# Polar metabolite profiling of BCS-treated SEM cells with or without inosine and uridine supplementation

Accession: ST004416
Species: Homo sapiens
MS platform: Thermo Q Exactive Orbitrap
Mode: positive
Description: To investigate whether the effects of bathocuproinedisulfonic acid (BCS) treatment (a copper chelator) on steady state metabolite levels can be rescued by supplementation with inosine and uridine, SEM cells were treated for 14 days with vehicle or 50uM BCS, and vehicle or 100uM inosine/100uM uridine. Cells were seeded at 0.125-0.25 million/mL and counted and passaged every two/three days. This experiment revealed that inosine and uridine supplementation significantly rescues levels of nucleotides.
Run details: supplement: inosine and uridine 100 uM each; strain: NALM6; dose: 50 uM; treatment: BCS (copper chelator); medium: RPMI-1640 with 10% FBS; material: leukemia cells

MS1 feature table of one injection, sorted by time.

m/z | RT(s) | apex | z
196.126 | 96 | 6.9e4 | -
297.242 | 96 | 6.5e4 | -
377.325 | 96 | 6.4e4 | -
271.106 | 96 | 5.6e4 | -
90.055 | 96 | 5.4e4 | -
306.300 | 96 | 5.1e4 | -
229.143 | 96 | 5.1e4 | -
648.404 | 96 | 5.0e4 | -
283.175 | 98 | 1.0e5 | -
139.112 | 98 | 7.8e4 | -
112.076 | 98 | 7.7e4 | -
239.149 | 99 | 5.6e5 | -
185.092 | 99 | 5.1e4 | -
172.097 | 100 | 6.6e4 | -
272.185 | 100 | 6.1e4 | -
223.096 | 100 | 5.7e4 | -
186.112 | 100 | 5.5e4 | -
154.086 | 100 | 5.5e4 | -
445.177 | 101 | 7.7e4 | -
256.175 | 102 | 1.3e5 | -
254.084 | 102 | 9.8e4 | -
642.602 | 103 | 1.3e5 | -
385.273 | 105 | 1.0e6 | 1
339.289 | 105 | 8.3e5 | -
884.543 | 105 | 6.0e5 | -
85.076 | 105 | 3.0e5 | -
885.547 | 106 | 5.5e5 | 1
907.604 | 107 | 2.6e5 | -
902.571 | 108 | 1.1e6 | -
885.366 | 108 | 4.6e5 | -
817.068 | 108 | 3.3e5 | -
649.105 | 108 | 3.0e5 | -
84.620 | 109 | 1.0e6 | -
577.518 | 109 | 6.9e5 | -
847.078 | 109 | 5.7e5 | -
902.393 | 109 | 5.6e5 | 1
783.526 | 109 | 5.3e5 | -
868.591 | 109 | 5.2e5 | 2
839.081 | 109 | 3.2e5 | -
890.606 | 109 | 3.2e5 | -
676.301 | 110 | 8.8e5 | -
583.051 | 110 | 8.1e5 | -
658.291 | 110 | 8.0e5 | -
625.518 | 110 | 7.4e5 | -
612.401 | 110 | 6.0e5 | -
789.036 | 110 | 5.1e5 | -
770.010 | 110 | 4.7e5 | -
608.391 | 110 | 4.1e5 | -
875.108 | 110 | 3.5e5 | -
691.312 | 110 | 3.3e5 | -
529.682 | 112 | 1.1e6 | 3
804.554 | 112 | 9.2e5 | -
824.565 | 112 | 7.5e5 | -
662.094 | 112 | 6.8e5 | -
858.600 | 112 | 5.9e5 | -
877.088 | 112 | 5.6e5 | -
654.331 | 112 | 5.4e5 | -
555.354 | 112 | 5.0e5 | -
827.550 | 112 | 4.9e5 | -
849.561 | 112 | 4.9e5 | -
818.606 | 113 | 9.8e5 | -
667.442 | 113 | 8.6e5 | -
833.063 | 113 | 6.8e5 | -
749.527 | 113 | 6.4e5 | -
604.061 | 113 | 6.1e5 | -
565.374 | 113 | 4.6e5 | -
898.600 | 113 | 3.7e5 | -
917.583 | 114 | 1.0e6 | -
820.619 | 114 | 1.0e6 | -
840.569 | 114 | 8.4e5 | -
583.386 | 114 | 8.2e5 | -
831.035 | 114 | 8.2e5 | -
940.099 | 114 | 7.5e5 | -
856.583 | 114 | 7.4e5 | -
633.077 | 114 | 7.3e5 | -
540.680 | 114 | 7.0e5 | -
920.610 | 114 | 6.9e5 | 2
645.428 | 114 | 6.8e5 | -
845.523 | 114 | 6.7e5 | -
449.336 | 114 | 6.2e5 | -
816.564 | 114 | 5.4e5 | -
564.698 | 114 | 5.0e5 | -
150.027 | 114 | 4.9e5 | -
859.540 | 114 | 4.9e5 | -
747.497 | 114 | 4.8e5 | -
961.608 | 114 | 4.7e5 | -
716.522 | 114 | 4.2e5 | -
628.537 | 115 | 1.1e6 | -
625.394 | 115 | 1.1e6 | 2
342.190 | 115 | 9.9e5 | -
698.956 | 115 | 9.9e5 | -
764.995 | 115 | 9.8e5 | -
446.303 | 115 | 9.7e5 | 2
545.026 | 115 | 9.5e5 | -
647.084 | 115 | 9.4e5 | -
689.956 | 115 | 9.4e5 | 2
815.515 | 115 | 9.1e5 | 2
876.588 | 115 | 7.9e5 | -
764.556 | 115 | 7.7e5 | -
690.538 | 115 | 7.7e5 | -
878.604 | 115 | 6.9e5 | -
837.543 | 115 | 6.7e5 | -
515.006 | 115 | 6.7e5 | -
617.396 | 115 | 6.3e5 | -
802.510 | 115 | 6.3e5 | -
597.726 | 115 | 5.7e5 | -
717.486 | 115 | 5.1e5 | -
549.689 | 115 | 4.4e5 | -
854.570 | 116 | 1.1e6 | 2
89.842 | 116 | 9.1e5 | -
299.161 | 116 | 9.0e5 | -
813.542 | 116 | 8.1e5 | 2
903.574 | 116 | 6.6e5 | -
882.602 | 116 | 5.9e5 | -
755.538 | 116 | 5.6e5 | -
89.953 | 116 | 4.8e5 | -
86.951 | 117 | 1.1e6 | -
530.288 | 117 | 1.1e6 | -
705.950 | 117 | 1.0e6 | -
746.526 | 117 | 9.5e5 | -
719.540 | 117 | 9.4e5 | -
812.544 | 117 | 9.1e5 | -
918.085 | 117 | 8.2e5 | -
686.431 | 117 | 7.3e5 | -
793.555 | 117 | 7.1e5 | -
555.020 | 117 | 7.0e5 | -
811.049 | 117 | 7.0e5 | -
890.565 | 117 | 6.9e5 | -
792.024 | 117 | 6.2e5 | -
822.537 | 117 | 6.2e5 | -
579.039 | 117 | 5.5e5 | -
789.545 | 117 | 5.2e5 | -
87.063 | 117 | 5.2e5 | -
559.701 | 118 | 1.1e6 | -
823.511 | 118 | 1.0e6 | -
678.468 | 118 | 9.7e5 | -
919.601 | 118 | 9.5e5 | -
778.508 | 118 | 8.5e5 | -
844.047 | 118 | 8.5e5 | -
939.596 | 118 | 8.4e5 | -
800.613 | 118 | 7.7e5 | -
868.038 | 118 | 7.3e5 | -
667.943 | 118 | 7.2e5 | -
778.569 | 118 | 6.9e5 | -
587.889 | 118 | 6.8e5 | -
470.332 | 118 | 6.4e5 | -
880.585 | 118 | 5.7e5 | -
846.026 | 118 | 5.6e5 | -
514.359 | 118 | 5.1e5 | -
440.285 | 118 | 4.9e5 | -
689.454 | 120 | 1.1e6 | -
90.066 | 120 | 9.5e5 | -
550.351 | 120 | 9.4e5 | -
658.473 | 120 | 9.2e5 | -
809.022 | 120 | 9.1e5 | -
730.458 | 120 | 9.1e5 | -
849.013 | 120 | 8.8e5 | -
87.623 | 120 | 8.6e5 | -
774.482 | 120 | 8.4e5 | -
771.569 | 120 | 8.4e5 | -
758.479 | 120 | 8.3e5 | -
743.497 | 120 | 7.4e5 | -
81.505 | 120 | 6.8e5 | -
676.943 | 120 | 6.0e5 | -
87.175 | 120 | 5.5e5 | -
787.009 | 121 | 1.0e6 | -
802.000 | 121 | 9.6e5 | -
618.401 | 121 | 9.3e5 | -
731.604 | 121 | 8.7e5 | -
798.597 | 121 | 8.1e5 | -
639.410 | 121 | 8.1e5 | 2
771.606 | 121 | 7.5e5 | -
846.538 | 121 | 7.1e5 | -
819.608 | 121 | 6.5e5 | -
706.454 | 121 | 6.5e5 | -
699.470 | 121 | 6.3e5 | -
822.634 | 121 | 6.1e5 | -
84.396 | 121 | 5.9e5 | -
862.534 | 121 | 5.8e5 | -
553.701 | 121 | 5.5e5 | -
550.024 | 121 | 5.0e5 | -
642.405 | 121 | 4.9e5 | -
78.285 | 121 | 4.9e5 | -
821.623 | 121 | 4.8e5 | -
90.177 | 121 | 4.8e5 | -
888.569 | 122 | 1.0e6 | -
779.987 | 122 | 9.4e5 | -
751.543 | 122 | 9.2e5 | -
84.507 | 122 | 8.6e5 | -
462.966 | 122 | 8.2e5 | -
824.013 | 122 | 7.1e5 | -
736.463 | 122 | 6.8e5 | -
716.521 | 122 | 5.8e5 | -
87.511 | 123 | 1.0e6 | -
772.619 | 123 | 1.0e6 | -
689.557 | 123 | 9.7e5 | -
531.325 | 123 | 8.8e5 | -
762.524 | 123 | 8.7e5 | -
780.588 | 123 | 8.1e5 | -
601.372 | 123 | 8.1e5 | -
742.572 | 123 | 7.9e5 | -
538.520 | 123 | 7.1e5 | -
742.535 | 123 | 7.0e5 | -
426.306 | 123 | 7.0e5 | -
805.991 | 123 | 4.7e5 | -
801.498 | 124 | 1.0e6 | -
125.000 | 124 | 9.7e5 | -
587.387 | 124 | 8.0e5 | -
525.375 | 124 | 6.6e5 | -
795.569 | 124 | 6.5e5 | -
522.356 | 124 | 6.2e5 | -
622.407 | 124 | 6.1e5 | -
81.618 | 124 | 6.0e5 | -
614.446 | 124 | 5.7e5 | -
875.575 | 125 | 1.1e6 | -
721.555 | 125 | 8.1e5 | -
797.586 | 125 | 7.8e5 | -
787.664 | 125 | 7.3e5 | -
472.063 | 125 | 7.2e5 | -
623.414 | 125 | 4.7e5 | -
184.069 | 125 | 4.3e5 | -
818.509 | 126 | 7.2e5 | -
343.187 | 128 | 1.0e6 | -
541.333 | 128 | 8.8e5 | -
315.122 | 128 | 8.3e5 | -
811.666 | 128 | 8.1e5 | -
272.221 | 128 | 7.2e5 | -
254.211 | 128 | 6.8e5 | -
764.601 | 128 | 6.0e5 | -
115.075 | 128 | 5.9e5 | -
368.263 | 128 | 5.9e5 | -
717.938 | 129 | 1.1e6 | -
870.521 | 129 | 1.0e6 | -
607.874 | 129 | 9.9e5 | -
367.268 | 129 | 9.1e5 | -
435.315 | 129 | 8.2e5 | -
393.159 | 129 | 7.7e5 | -
484.303 | 129 | 6.3e5 | -
457.303 | 129 | 6.2e5 | -
445.288 | 129 | 6.0e5 | -
355.721 | 130 | 1.1e6 | -
629.886 | 130 | 1.0e6 | -
309.126 | 130 | 1.0e6 | -
395.292 | 130 | 7.3e5 | -
205.086 | 130 | 7.2e5 | -
255.159 | 130 | 5.3e5 | -
77.157 | 130 | 5.1e5 | -
302.243 | 131 | 1.0e6 | -
335.222 | 131 | 9.7e5 | -
586.697 | 131 | 8.9e5 | 3
828.516 | 131 | 8.6e5 | -
956.561 | 131 | 8.3e5 | 1
509.814 | 131 | 8.1e5 | -
326.253 | 131 | 6.9e5 | -
412.746 | 131 | 6.7e5 | -
227.164 | 131 | 6.4e5 | -
277.200 | 131 | 6.4e5 | -
72.265 | 131 | 6.2e5 | -
74.711 | 131 | 5.7e5 | -
225.196 | 132 | 8.7e5 | -
333.206 | 132 | 6.9e5 | -
452.277 | 132 | 6.9e5 | -
209.154 | 132 | 6.1e5 | -
81.825 | 132 | 5.6e5 | -
181.159 | 132 | 5.4e5 | -
370.279 | 133 | 9.7e5 | -
72.041 | 133 | 8.5e5 | -
76.933 | 133 | 6.8e5 | -
192.138 | 133 | 6.8e5 | -
255.185 | 133 | 6.8e5 | -
332.148 | 133 | 6.4e5 | -
353.253 | 133 | 5.6e5 | -
348.064 | 134 | 7.9e5 | -
184.170 | 134 | 7.4e5 | -
239.128 | 134 | 6.6e5 | -
163.148 | 134 | 5.4e5 | -
243.099 | 136 | 9.5e5 | -
211.169 | 136 | 8.3e5 | -
193.159 | 136 | 7.7e5 | -
166.159 | 136 | 7.0e5 | -
118.065 | 136 | 6.5e5 | -
348.722 | 136 | 5.2e5 | -
354.336 | 136 | 5.0e5 | -
499.275 | 136 | 4.6e5 | -
237.169 | 137 | 1.1e6 | -
163.133 | 137 | 9.6e5 | -
219.057 | 137 | 7.0e5 | -
281.195 | 137 | 6.9e5 | -
152.143 | 137 | 6.8e5 | -
175.148 | 137 | 5.7e5 | -
246.170 | 137 | 5.0e5 | -
211.096 | 138 | 1.0e6 | -
402.233 | 138 | 9.9e5 | -
201.160 | 138 | 9.2e5 | -
411.222 | 138 | 8.4e5 | -
170.154 | 138 | 7.9e5 | -
371.227 | 138 | 6.4e5 | -
455.248 | 138 | 5.8e5 | -
200.165 | 138 | 5.3e5 | -
211.133 | 138 | 5.0e5 | -
358.207 | 139 | 1.1e6 | -
367.196 | 139 | 9.5e5 | -
327.201 | 139 | 8.7e5 | -
384.222 | 139 | 8.3e5 | -
183.102 | 139 | 7.5e5 | -
228.159 | 139 | 7.3e5 | -
267.180 | 139 | 4.8e5 | -
239.139 | 139 | 4.6e5 | -
202.144 | 141 | 5.4e5 | -
224.164 | 141 | 4.7e5 | -
357.087 | 141 | 4.5e5 | -
202.180 | 141 | 4.0e5 | -
287.232 | 141 | 3.9e5 | -
195.076 | 143 | 9.1e5 | -
207.138 | 143 | 3.8e5 | -
906.599 | 143 | 3.5e5 | -
169.086 | 144 | 5.8e5 | -
870.993 | 144 | 5.6e5 | -
172.133 | 144 | 5.5e5 | -
204.123 | 144 | 3.9e5 | -
158.117 | 144 | 3.8e5 | -
323.170 | 144 | 3.6e5 | -
358.367 | 145 | 7.2e5 | -
180.102 | 145 | 7.0e5 | -
229.154 | 145 | 2.6e5 | -
314.180 | 146 | 7.5e5 | -
135.102 | 146 | 4.9e5 | -
244.154 | 146 | 3.8e5 | -
749.528 | 146 | 3.6e5 | -
819.608 | 146 | 3.6e5 | -
151.075 | 146 | 3.2e5 | -
131.085 | 146 | 3.0e5 | -
194.081 | 147 | 1.0e6 | -
793.555 | 147 | 4.8e5 | -
310.248 | 147 | 3.9e5 | -
243.134 | 147 | 3.6e5 | -
840.570 | 147 | 2.6e5 | -
87.399 | 148 | 1.0e6 | -
156.138 | 148 | 5.9e5 | -
186.112 | 148 | 4.7e5 | -
167.107 | 148 | 4.3e5 | -
804.552 | 148 | 3.8e5 | -
609.901 | 148 | 3.6e5 | -
136.076 | 148 | 3.6e5 | -
158.154 | 148 | 3.5e5 | -
572.334 | 148 | 3.0e5 | -
151.087 | 149 | 7.3e5 | -
123.080 | 149 | 5.7e5 | -
276.144 | 149 | 3.3e5 | -
721.555 | 149 | 3.0e5 | -
167.064 | 149 | 2.6e5 | -
137.060 | 151 | 3.6e5 | -
133.086 | 152 | 7.3e5 | -
212.149 | 152 | 6.6e5 | -
366.075 | 152 | 5.7e5 | -
444.379 | 152 | 4.7e5 | -
128.107 | 152 | 3.9e5 | -
912.536 | 153 | 2.9e5 | -
119.085 | 153 | 2.8e5 | -
417.020 | 154 | 9.2e5 | -
177.112 | 154 | 4.4e5 | -
523.079 | 154 | 3.6e5 | -
187.097 | 154 | 3.0e5 | -
192.069 | 155 | 9.6e5 | -
135.080 | 155 | 3.9e5 | -
136.112 | 155 | 3.4e5 | -
282.279 | 155 | 2.8e5 | -
691.935 | 155 | 2.4e5 | -
280.136 | 156 | 9.8e5 | -
144.065 | 156 | 9.5e5 | -
124.112 | 156 | 7.3e5 | -
153.091 | 156 | 6.3e5 | -
214.107 | 156 | 4.6e5 | -
199.096 | 156 | 4.0e5 | -
300.289 | 156 | 3.1e5 | -
190.107 | 156 | 2.9e5 | -
102.091 | 156 | 2.5e5 | -
190.097 | 157 | 6.1e5 | -
152.107 | 157 | 3.9e5 | -
172.097 | 157 | 3.2e5 | -
150.128 | 157 | 3.2e5 | -
178.159 | 157 | 2.6e5 | -
277.200 | 157 | 2.4e5 | -
115.075 | 157 | 2.2e5 | -
276.195 | 159 | 5.7e5 | -
125.096 | 159 | 3.9e5 | -
721.591 | 159 | 3.6e5 | -
253.128 | 160 | 7.3e5 | -
171.121 | 160 | 4.6e5 | -
174.112 | 160 | 4.2e5 | -
216.123 | 160 | 3.0e5 | -
541.334 | 160 | 2.8e5 | -
128.070 | 160 | 2.5e5 | -
131.162 | 160 | 2.2e5 | -
462.361 | 160 | 2.0e5 | -
181.026 | 161 | 6.0e5 | -
102.128 | 161 | 2.7e5 | -
152.071 | 161 | 2.4e5 | -
89.060 | 162 | 7.0e5 | -
104.070 | 162 | 3.6e5 | -
